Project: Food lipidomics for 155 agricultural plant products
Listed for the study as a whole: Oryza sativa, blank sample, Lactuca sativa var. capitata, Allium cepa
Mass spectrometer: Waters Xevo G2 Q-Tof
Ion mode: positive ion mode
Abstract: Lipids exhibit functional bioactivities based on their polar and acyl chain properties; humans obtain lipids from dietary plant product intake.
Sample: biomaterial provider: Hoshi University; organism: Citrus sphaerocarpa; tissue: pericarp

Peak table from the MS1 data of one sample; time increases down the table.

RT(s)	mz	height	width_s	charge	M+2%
369	760.571	5.5e2	4	1	-
369	167.037	3.2e2	20	-	-
369	874.749	1.0e3	7	-	-
370	714.509	8.5e2	17	-	-
370	690.481	7.9e2	6	-	-
370	798.649	7.7e2	7	-	-
370	786.597	5.0e2	8	-	-
370	826.670	3.7e2	12	-	-
370	688.477	3.3e2	10	-	-
371	845.692	6.5e2	6	-	-
371	784.667	5.7e2	10	-	-
371	756.542	4.9e2	13	-	-
371	903.759	4.8e2	6	-	-
371	868.696	3.8e2	9	-	-
371	577.515	3.4e2	8	-	-
372	738.633	1.0e3	8	-	-
372	758.559	8.2e2	11	-	-
372	149.934	4.9e2	10	-	-
372	425.387	3.3e2	6	-	-
373	722.617	1.0e3	7	-	-
373	770.656	5.1e2	5	-	-
374	798.695	1.1e3	9	-	-
374	901.745	1.1e3	4	-	-
374	451.484	9.1e2	7	1	-
374	840.676	3.8e2	11	-	-
374	129.105	3.1e2	11	-	-
376	692.622	1.3e3	6	-	-
376	427.300	8.2e2	6	-	-
376	857.532	7.3e2	6	-	-
376	169.133	6.5e2	10	-	-
376	861.736	6.3e2	9	1	-
376	1461.965	5.0e2	7	-	-
376	1460.930	3.6e2	9	-	-
376	273.110	3.6e2	5	-	-
376	740.661	3.6e2	4	-	-
376	758.571	6.5e2	5	-	-
376	649.559	5.7e2	7	-	-
376	407.364	5.0e2	10	-	-
376	217.196	4.6e2	5	-	-
376	358.344	4.6e2	5	-	-
376	167.034	4.5e2	14	-	-
376	767.645	3.3e2	5	-	-
377	756.558	6.3e2	6	-	-
377	392.281	4.8e2	4	-	-
377	723.617	4.4e2	8	-	-
378	797.646	3.4e2	4	-	-
378	848.715	3.4e2	3	-	-
379	426.466	6.6e2	4	1	-
379	865.674	5.9e2	9	-	-
379	425.339	5.3e2	2	-	-
379	553.437	4.3e2	8	-	-
379	844.706	3.7e2	4	-	-
379	736.623	8.6e2	7	-	-
379	714.510	6.7e2	4	-	-
379	711.621	5.6e2	5	-	-
379	1066.875	5.6e2	2	-	-
379	465.509	4.5e2	6	-	-
379	737.640	3.0e2	4	-	-
380	798.683	1.2e3	3	-	-
380	690.503	8.8e2	13	-	-
380	739.631	7.2e2	8	-	-
380	1030.791	1.1e3	3	1	-
380	870.699	8.9e2	3	-	-
380	756.647	8.8e2	2	-	-
380	183.148	3.9e2	4	-	-
380	680.614	8.2e2	3	-	-
380	758.552	4.5e2	2	-	-
380	826.682	3.5e2	3	-	-
380	830.647	9.7e2	2	-	-
380	739.645	8.1e2	5	-	-
380	762.607	5.9e2	2	-	-
380	581.529	3.1e2	6	-	-
381	830.662	1.1e3	5	-	-
381	383.288	4.0e2	2	-	-
381	114.092	4.0e2	5	-	-
381	409.379	3.6e2	3	-	-
381	786.584	3.6e2	2	-	-
381	827.685	3.1e2	2	-	-
381	847.710	9.3e2	3	-	-
381	797.668	6.9e2	1	-	-
381	1030.760	4.1e2	2	-	-
381	874.560	3.5e2	2	-	-
381	190.957	5.3e2	2	-	-
381	421.340	4.0e2	1	-	-
381	832.665	4.0e2	2	-	-
381	712.624	1.4e3	5	-	-
381	632.592	9.9e2	2	-	-
381	722.589	4.8e2	2	-	-
381	1308.918	3.8e2	3	-	-
382	799.695	5.7e2	3	-	-
382	427.377	5.4e2	3	-	-
382	188.960	6.6e2	12	-	-
382	712.688	5.9e2	1	1	-
382	691.509	5.2e2	5	-	-
382	656.579	5.2e2	2	-	-
382	872.735	3.9e2	3	-	-
382	714.502	4.6e2	4	-	-
382	139.121	3.5e2	4	-	-
382	908.729	3.3e2	1	-	-
383	695.594	1.1e3	5	1	-
383	397.385	6.8e2	5	-	-
383	831.672	5.5e2	3	-	-
383	1030.810	3.5e2	2	-	-
383	695.606	8.9e2	3	1	-
383	301.210	3.9e2	3	-	-
383	756.545	3.9e2	1	-	-
384	111.090	5.0e2	1	-	-
384	632.588	7.9e2	2	-	-
384	738.641	5.7e2	3	-	-
384	759.569	4.9e2	1	-	-
384	682.658	4.5e2	1	-	-
384	886.751	4.0e2	4	-	-
384	786.609	4.6e2	1	-	-
384	338.343	3.7e2	6	-	-
384	741.649	3.5e2	2	-	-
384	780.550	3.2e2	5	-	-
384	873.584	1.1e3	1	-	-
384	1335.941	3.3e2	1	-	-
385	754.663	4.5e2	4	-	-
385	440.355	4.3e2	3	-	-
385	1310.943	4.0e2	6	-	-
385	870.696	4.0e2	2	-	-
385	279.155	3.3e2	3	-	-
385	398.378	3.1e2	3	-	-
385	709.620	4.0e2	1	-	-
385	842.656	3.8e2	6	-	-
385	756.567	3.2e2	2	-	-
385	690.516	8.4e2	2	-	-
385	714.520	4.6e2	2	-	-
385	830.671	4.1e2	2	-	-
385	575.499	3.3e2	7	-	-
385	714.637	3.1e2	2	-	-
385	169.135	9.8e2	9	-	-
385	694.671	6.2e2	5	-	-
385	575.508	4.6e2	7	-	-
385	670.608	4.4e2	8	-	-
385	171.154	4.3e2	3	-	-
385	909.749	3.5e2	3	-	-
386	852.679	7.3e2	2	1	-
386	658.609	1.4e3	1	-	-
386	427.381	5.1e2	4	-	-
386	125.108	3.2e2	5	-	-
386	553.441	4.4e2	2	-	-
386	392.281	3.4e2	2	-	-
386	832.239	3.3e2	2	-	-
386	830.658	3.2e2	3	-	-
387	147.931	8.8e2	7	-	-
387	659.615	7.3e2	4	-	-
387	439.359	3.1e2	2	-	-
387	149.931	8.6e2	13	-	-
387	338.342	4.4e2	1	-	-
387	139.124	4.3e2	3	-	-
387	151.120	6.4e2	1	-	-
387	1309.946	4.3e2	4	-	-
387	1006.798	4.0e2	3	1	-
387	392.294	3.4e2	3	-	-
388	714.500	7.9e2	3	-	-
388	215.017	5.9e2	2	-	-
388	782.557	4.6e2	2	-	-
388	760.572	3.3e2	3	-	-
388	694.658	4.6e2	2	-	-
388	183.149	3.9e2	3	-	-
388	190.953	7.3e2	3	-	-
388	691.500	4.0e2	2	-	-
388	1463.985	8.6e2	2	1	-
389	851.673	5.8e2	2	-	-
389	734.638	4.7e2	2	-	-
389	756.545	4.6e2	2	-	-
389	170.129	8.5e2	20	-	-
389	717.514	4.3e2	2	-	-
389	695.457	3.1e2	1	-	-
390	658.596	4.5e2	3	-	-
390	167.034	3.9e2	3	-	-
390	1462.974	1.0e3	3	-	-
390	706.643	8.3e2	4	1	-
390	114.091	4.8e2	3	-	-
391	147.933	8.6e2	8	-	-
391	859.720	5.3e2	2	-	-
391	706.618	7.6e2	2	-	-
391	873.564	5.4e2	2	-	-
391	856.680	1.3e3	6	-	-
391	149.022	7.2e2	5	-	-
391	111.091	6.8e2	4	-	-
391	873.602	4.8e2	2	-	-
392	784.625	3.1e2	2	-	-
392	1463.968	7.2e2	5	-	-
392	878.673	3.1e2	3	-	-
392	857.673	8.6e2	2	-	-
392	690.508	8.5e2	3	1	-
392	858.705	7.5e2	4	-	-
392	774.297	6.8e2	1	-	-
392	719.454	3.8e2	2	-	-
392	874.581	3.5e2	3	-	-
392	772.281	1.0e3	3	-	-
392	773.276	9.0e2	2	-	-
393	772.269	7.6e2	2	-	-
393	756.561	5.2e2	2	-	-
393	784.665	4.0e2	2	-	-
393	700.604	5.7e2	3	-	-
393	873.744	5.4e2	6	-	-
393	341.318	3.4e2	2	-	-
393	129.105	3.1e2	3	-	-
393	787.582	4.4e2	2	-	-
393	810.647	3.7e2	2	-	-
393	695.612	9.0e2	2	-	-
393	758.566	8.1e2	5	-	-
393	149.934	6.9e2	4	-	-
393	128.107	5.9e2	2	-	-
393	858.685	5.3e2	2	-	-
393	773.258	5.3e2	1	-	-
393	111.093	4.6e2	3	-	-
393	1308.916	3.9e2	2	-	-
394	699.591	9.5e2	4	-	-
394	736.691	4.4e2	1	-	-
394	1462.937	3.4e2	4	-	-
394	695.638	9.0e2	5	-	-
394	149.026	6.4e2	1	-	-
394	1462.988	3.9e2	3	-	-
394	279.157	3.1e2	3	-	-
394	129.102	5.3e2	4	-	-
394	715.510	3.7e2	2	-	-
394	708.650	3.7e2	2	-	-
395	149.926	6.0e2	1	-	-
395	690.527	4.0e2	2	-	-
395	392.289	5.0e2	2	-	-
395	736.671	4.0e2	2	-	-
395	589.509	3.9e2	2	-	-
395	824.664	3.6e2	3	-	-
395	659.612	3.4e2	3	-	-
395	691.488	6.7e2	3	-	-
395	207.158	4.1e2	2	-	-
396	589.518	7.3e2	2	-	-
396	573.492	4.7e2	3	-	-
396	825.660	4.4e2	3	1	-
396	826.686	3.6e2	2	-	-
396	392.284	3.5e2	6	-	-
396	760.638	3.3e2	2	-	-
396	169.137	6.8e2	5	-	-
396	313.145	3.1e2	6	-	-
396	575.504	6.5e2	2	-	-
396	758.559	5.3e2	2	1	-
396	111.090	5.0e2	3	-	-
396	149.024	7.9e2	3	-	-
396	690.500	7.4e2	1	-	-
396	423.462	3.3e2	1	-	-
397	712.480	7.5e2	1	-	-
397	409.377	4.4e2	4	-	-
397	779.662	6.9e2	2	-	-
397	171.146	5.4e2	1	-	-
397	736.613	4.1e2	1	-	-
397	780.674	7.1e2	3	-	-
397	170.129	1.3e3	8	-	-
397	740.633	7.0e2	2	-	-
397	866.697	5.8e2	2	-	-
398	862.725	7.4e2	2	-	-
398	867.696	7.1e2	4	-	-
398	1310.955	4.8e2	2	1	-
398	784.670	3.5e2	3	-	-
398	856.645	5.1e2	2	-	-
398	781.686	4.2e2	3	-	-
398	881.661	3.7e2	2	-	-
398	759.550	3.6e2	2	-	-
398	768.676	3.4e2	2	-	-
398	754.652	3.1e2	4	-	-
398	397.387	6.4e2	2	-	-
398	114.089	4.9e2	2	-	-
398	321.277	3.1e2	2	-	-
399	125.109	3.2e2	7	-	-
399	873.559	4.6e2	6	-	-
399	826.678	4.4e2	2	-	-
399	722.652	3.6e2	2	-	-
399	872.577	1.4e3	4	-	-
399	865.683	1.2e3	4	-	-
399	758.572	4.7e2	2	1	-
399	688.491	3.1e2	5	-	-
400	397.377	5.2e2	5	-	-
400	716.524	3.1e2	3	-	-
400	139.124	4.2e2	4	-	-
400	700.645	4.2e2	2	-	-
400	575.499	6.0e2	1	-	-
400	766.660	5.0e2	2	-	-
400	111.093	4.7e2	4	-	-
400	862.758	8.9e2	3	-	-
400	886.742	3.8e2	3	-	-
400	760.591	3.2e2	2	-	-
401	690.507	7.4e2	6	-	-
401	658.615	5.1e2	4	-	-
401	1069.851	3.2e2	4	-	-
401	427.379	5.8e2	5	-	-
401	758.558	5.8e2	3	-	-
401	167.034	5.2e2	5	-	-
401	930.630	3.2e2	3	-	-
401	670.619	6.5e2	2	-	-
401	1068.880	6.5e2	6	1	-
401	887.742	5.3e2	1	1	-
401	716.512	5.0e2	1	-	-
402	714.503	6.7e2	5	-	-
402	111.097	3.8e2	2	-	-
402	301.217	3.4e2	5	-	-
402	929.605	3.1e2	7	-	-
402	215.023	4.8e2	2	-	-
402	128.108	4.0e2	5	-	-
402	125.110	3.8e2	2	-	-
402	869.573	3.2e2	3	-	-
402	425.377	9.8e2	4	-	-
402	714.491	3.3e2	3	-	-
402	1312.974	3.2e2	3	-	-
403	783.667	3.3e2	4	-	-
403	544.503	1.1e3	2	1	-
403	1465.006	7.7e2	3	-	-
403	744.649	7.0e2	2	1	-
403	646.615	4.6e2	2	-	-
403	806.744	4.2e2	3	1	-
403	407.365	4.3e2	4	-	-
403	671.627	4.1e2	4	-	-
403	806.706	3.8e2	2	-	-
403	111.092	6.9e2	5	-	-
403	896.813	5.8e2	2	-	-
403	671.603	4.9e2	2	-	-
403	894.779	4.5e2	3	-	-
404	779.692	7.8e2	3	-	-
404	1464.986	9.1e2	5	-	-
404	142.124	4.8e2	2	-	-
404	784.579	3.6e2	2	-	-
404	744.672	8.5e2	5	-	-
404	721.657	5.5e2	4	1	-
404	786.665	4.7e2	2	-	-
404	911.759	4.7e2	3	-	-
404	806.725	3.4e2	3	-	-
404	409.378	3.3e2	2	-	-
405	341.319	7.2e2	1	-	-
405	519.479	5.1e2	2	-	-
405	872.584	1.1e3	4	-	-
405	756.550	6.8e2	2	-	-
405	392.286	4.2e2	3	-	-
405	1465.981	1.1e3	6	1	19
405	870.687	3.7e2	7	-	-
405	780.709	3.3e2	2	-	-
405	151.119	4.3e2	2	-	-
406	423.391	3.0e2	2	-	-
406	690.498	1.0e3	3	-	-
406	720.655	1.0e3	2	-	-
406	188.957	7.3e2	2	-	-
406	437.488	7.0e2	1	-	-
406	736.633	5.9e2	1	1	-
406	217.192	5.0e2	2	-	-
406	436.486	4.2e2	2	-	-
406	710.626	3.7e2	2	-	-
406	850.619	3.6e2	3	-	-
406	714.496	6.1e2	3	-	-
406	703.620	3.4e2	1	-	-
406	710.641	4.8e2	3	-	-
406	427.367	3.7e2	3	-	-
406	871.613	3.5e2	3	-	-
407	421.384	8.2e2	4	-	-
407	737.674	3.9e2	5	-	-
407	587.553	3.9e2	3	-	-
407	425.375	6.4e2	3	-	-
407	358.338	5.6e2	3	-	-
407	677.429	4.8e2	2	-	-
407	738.654	4.7e2	3	-	-
407	741.607	3.3e2	2	-	-
407	736.659	1.2e3	2	-	-
407	691.512	4.5e2	2	-	-
407	155.119	3.8e2	6	-	-
408	702.634	8.1e2	2	-	-
408	738.668	3.2e2	4	-	-
408	114.090	3.2e2	5	-	-
408	586.568	8.0e2	3	-	-
408	1465.004	4.8e2	1	-	-
408	129.103	4.6e2	3	-	-
408	341.323	1.4e3	2	-	-
408	391.282	1.4e3	17	-	-
408	392.282	6.0e2	3	-	-
408	702.620	5.5e2	2	-	-
408	698.639	4.6e2	1	-	-
408	139.122	3.2e2	3	-	-
409	149.933	6.5e2	8	-	-
409	764.682	4.7e2	2	-	-
409	575.504	4.6e2	3	-	-
409	1465.953	3.5e2	2	-	-
409	128.107	5.9e2	3	-	-
409	425.371	5.6e2	3	-	-
409	188.956	4.7e2	1	-	-
409	436.486	1.3e3	6	-	-
409	147.931	1.0e3	10	-	-
409	709.650	6.8e2	4	-	-
409	338.343	5.5e2	1	-	-
409	741.598	4.2e2	1	-	-
409	672.627	9.3e2	3	-	-
409	716.530	5.3e2	2	-	-
410	410.388	3.3e2	2	-	-
410	862.687	3.2e2	2	-	-
410	454.493	7.2e2	4	-	-
410	479.522	5.1e2	2	-	-
410	156.112	4.4e2	2	-	-
410	872.579	1.1e3	6	-	-
410	814.681	7.7e2	1	-	-
410	454.502	5.1e2	3	-	-
410	391.266	3.4e2	2	-	-
